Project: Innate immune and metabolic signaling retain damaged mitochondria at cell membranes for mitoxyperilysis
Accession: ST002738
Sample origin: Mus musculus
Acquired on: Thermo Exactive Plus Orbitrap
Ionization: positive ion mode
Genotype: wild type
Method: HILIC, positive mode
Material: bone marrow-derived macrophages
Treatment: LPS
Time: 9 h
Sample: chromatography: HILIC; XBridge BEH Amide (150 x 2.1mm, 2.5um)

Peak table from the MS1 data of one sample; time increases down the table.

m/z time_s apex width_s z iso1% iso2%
159.1491 316 2.4e6 31 - - -
132.1018 316 2.1e6 18 - - -
116.0818 316 2.0e6 18 - - -
191.1541 316 1.7e6 27 - - -
488.2998 316 1.6e6 13 - - -
782.5651 316 1.5e6 11 1 51 -
180.1493 316 1.5e6 29 - - -
226.1910 316 1.3e6 34 - - -
784.5828 316 1.3e6 9 1 46 -
277.2379 316 1.2e6 29 - - -
143.1178 316 1.1e6 31 - - -
170.1286 316 8.6e5 27 - - -
187.1803 316 8.0e5 31 - - -
134.1174 316 7.4e5 34 - - -
724.5250 316 7.2e5 9 - - -
744.5879 316 5.3e5 9 - - -
266.2220 316 4.9e5 25 - - -
750.5396 316 4.3e5 9 - - -
730.5359 318 1.9e6 9 1 41 -
887.5615 318 1.5e6 9 1 48 -
629.5495 318 1.3e6 9 1 55 -
746.5677 318 1.3e6 13 1 47 -
718.5721 318 1.0e6 9 1 48 -
460.3108 318 1.0e6 13 - - -
746.6037 318 9.9e5 11 - - -
756.5500 318 8.9e5 11 - - -
780.5488 318 7.2e5 11 - - -
353.1154 318 7.1e5 13 - - -
563.2640 318 6.8e5 11 - - -
876.5558 318 4.2e5 9 - - -
129.1021 318 3.9e5 22 - - -
239.2306 318 3.5e5 56 - - -
768.5501 318 3.3e5 16 - - -
603.5336 320 2.8e6 13 1 40 -
704.5198 320 2.7e6 13 1 33 -
196.1541 320 2.4e6 9 - - -
180.1592 320 1.8e6 38 - - -
146.9802 320 1.5e6 38 - - -
281.2692 320 1.4e6 45 - - -
168.1229 320 1.2e6 9 - - -
599.5022 320 1.1e6 11 1 52 -
718.5358 320 9.0e5 16 - - -
720.5518 320 8.8e5 16 1 55 -
881.5110 320 7.4e5 16 1 62 -
601.5182 320 7.1e5 13 - - -
880.5874 320 6.8e5 11 1 61 -
728.5181 320 6.8e5 20 1 37 -
744.5518 320 6.3e5 16 1 45 -
103.9555 320 5.6e5 38 - - -
692.5200 320 5.3e5 9 - - -
883.5279 320 5.2e5 11 - - -
263.2305 320 2.4e5 29 - - -
124.0523 322 2.7e6 11 - - -
885.5435 322 1.8e6 16 1 49 -
678.5040 322 1.4e6 11 1 51 -
754.5324 322 1.1e6 18 1 50 -
80.0493 322 7.0e5 13 - - -
160.1330 322 5.9e5 105 - - -
263.2111 322 5.5e5 36 - - -
863.5607 322 5.0e5 13 - - -
183.1684 322 4.8e5 58 - - -
575.5021 322 4.6e5 13 - - -
702.5405 322 4.3e5 13 - - -
837.5432 322 3.2e5 16 - - -
105.9537 322 3.0e5 25 - - -
810.5227 322 2.7e5 14 - - -
201.0886 322 2.1e5 18 - - -
238.2272 325 2.3e6 303 - - -
213.1958 325 1.8e6 47 1 16 -
104.9922 325 1.2e6 22 - - -
577.5178 325 8.3e5 16 - - -
186.1486 325 7.6e5 445 - - -
859.5274 325 7.3e5 18 1 55 -
123.0910 325 6.4e5 11 - - -
605.5502 325 5.4e5 16 - - -
136.0617 325 5.0e5 36 - - -
79.0414 325 4.7e5 11 - - -
812.5397 325 4.7e5 16 1 56 -
790.5563 325 4.6e5 13 1 58 -
788.5402 325 4.4e5 14 - - -
857.5115 325 3.7e5 11 1 70 -
250.2271 325 2.7e5 27 - - -
425.2134 325 2.1e5 27 - - -
223.1913 325 2.0e5 34 - - -
211.1801 327 2.0e6 270 - - -
254.2220 327 1.7e6 42 - - -
80.9478 327 7.4e5 22 - - -
762.5243 327 4.5e5 14 - - -
306.2531 327 4.1e5 34 - - -
128.0705 327 2.8e5 14 - - -
108.0807 327 2.3e5 267 - - -
130.1589 329 1.6e6 506 - - -
138.0912 329 1.1e6 18 - - -
183.0990 329 4.0e5 25 - - -
365.1923 329 2.6e5 25 - - -
181.1625 329 2.2e5 25 - - -
196.9795 331 7.6e5 25 - - -
327.0053 331 3.7e5 20 - - -
88.1120 331 3.6e5 65 - - -
348.9871 331 2.6e5 13 - - -
103.0865 334 4.1e5 159 - - -
183.1620 334 3.3e5 25 - - -
107.9667 336 2.6e5 38 - - -
99.0916 338 4.7e5 40 - - -
140.1198 338 2.3e5 184 - - -
86.0837 340 6.3e5 29 - - -
174.6721 340 2.6e5 22 - - -
156.1888 340 2.2e5 20 - - -
69.0699 343 2.1e5 99 - - -
157.1351 345 9.4e5 13 - - -
83.0490 345 7.4e5 13 - - -
139.1117 345 3.4e5 18 - - -
74.0794 354 4.9e5 22 - - -
266.2582 358 3.0e5 11 - - -
384.7707 360 1.4e6 22 2 59 -
109.0759 360 3.2e5 27 - - -
243.1821 360 2.8e5 13 - - -
342.2627 360 2.7e5 11 - - -
610.1815 360 2.2e5 72 - - -
485.3574 363 2.8e5 11 - - -
98.0474 365 2.6e6 40 - - -
112.0504 365 2.5e6 43 - - -
68.0495 365 1.8e6 18 - - -
124.0763 365 1.7e6 40 - - -
94.0524 365 1.3e6 11 - - -
126.0660 365 1.1e6 18 - - -
149.0946 365 1.0e6 25 - - -
156.0766 365 9.8e5 92 - - -
95.0603 365 9.5e5 20 - - -
145.1222 365 9.5e5 94 - - -
112.0630 365 9.3e5 9 - - -
115.0501 365 7.0e5 108 - - -
95.0239 365 5.8e5 34 - - -
83.0239 365 5.8e5 90 - - -
79.0290 365 5.3e5 69 - - -
96.0681 365 4.9e5 51 - - -
108.0680 365 4.3e5 29 - - -
111.0664 365 3.3e5 74 - - -
109.1011 365 3.1e5 130 - - -
153.0769 365 2.5e5 90 - - -
109.0634 365 2.2e5 96 - - -
138.0980 365 2.2e5 105 - - -
158.1537 365 2.1e5 72 - - -
152.0817 365 2.1e5 78 - - -
169.0843 365 2.1e5 128 - - -
97.1011 365 2.0e5 40 - - -
122.0712 367 1.9e6 101 - - -
165.0769 367 1.3e6 94 1 9 -
110.0712 367 1.1e6 94 - - -
113.0708 367 8.3e5 22 - - -
100.0391 367 6.6e5 18 - - -
96.0555 367 5.8e5 22 - - -
69.0448 367 4.4e5 90 - - -
162.0898 367 4.2e5 36 - - -
125.0708 367 4.1e5 74 - - -
84.0636 367 3.5e5 99 - - -
142.0974 367 3.3e5 94 - - -
97.0647 367 3.2e5 119 - - -
97.0634 367 3.0e5 83 - - -
142.0610 367 2.7e5 112 - - -
100.0504 367 2.5e5 139 - - -
124.0992 367 2.5e5 110 - - -
97.0395 367 2.4e5 20 - - -
111.1167 367 2.4e5 87 - - -
111.0790 367 2.1e5 76 - - -
124.1230 369 3.7e5 36 - - -
256.8497 369 2.5e5 25 - - -
124.1236 372 2.3e5 40 - - -
136.0215 372 2.0e5 128 - - -
125.0833 374 2.1e6 22 - - -
176.1054 374 2.1e6 20 - - -
135.0789 374 1.5e6 18 - - -
166.0973 374 1.1e6 125 - - -
138.1025 374 7.1e5 96 - - -
190.1084 374 4.5e5 34 - - -
126.0934 374 3.6e5 20 - - -
147.0789 374 2.5e5 18 - - -
245.1894 374 2.3e5 134 - - -
177.1133 374 2.2e5 81 - - -
68.0324 374 2.1e5 18 - - -
220.1189 374 2.1e5 83 - - -
111.0551 374 2.1e5 34 - - -
306.2530 378 2.1e5 36 - - -
201.1595 381 1.3e6 18 - - -
266.2583 381 5.1e5 42 - - -
526.3604 381 4.6e5 25 2 50 -
351.2420 381 2.5e5 22 - - -
140.1306 381 2.2e5 56 - - -
102.0549 383 2.6e6 16 - - -
74.0796 383 5.9e5 22 - - -
84.0443 383 3.4e5 38 - - -
74.1028 383 2.9e5 25 - - -
143.1259 383 2.8e5 123 - - -
215.1750 385 3.7e5 36 - - -
160.0742 385 3.0e5 76 - - -
175.0976 385 2.2e5 69 - - -
213.1594 387 3.8e5 16 - - -
203.1387 387 3.4e5 56 - - -
74.1133 390 5.6e5 85 - - -
188.1410 390 3.8e5 16 - - -
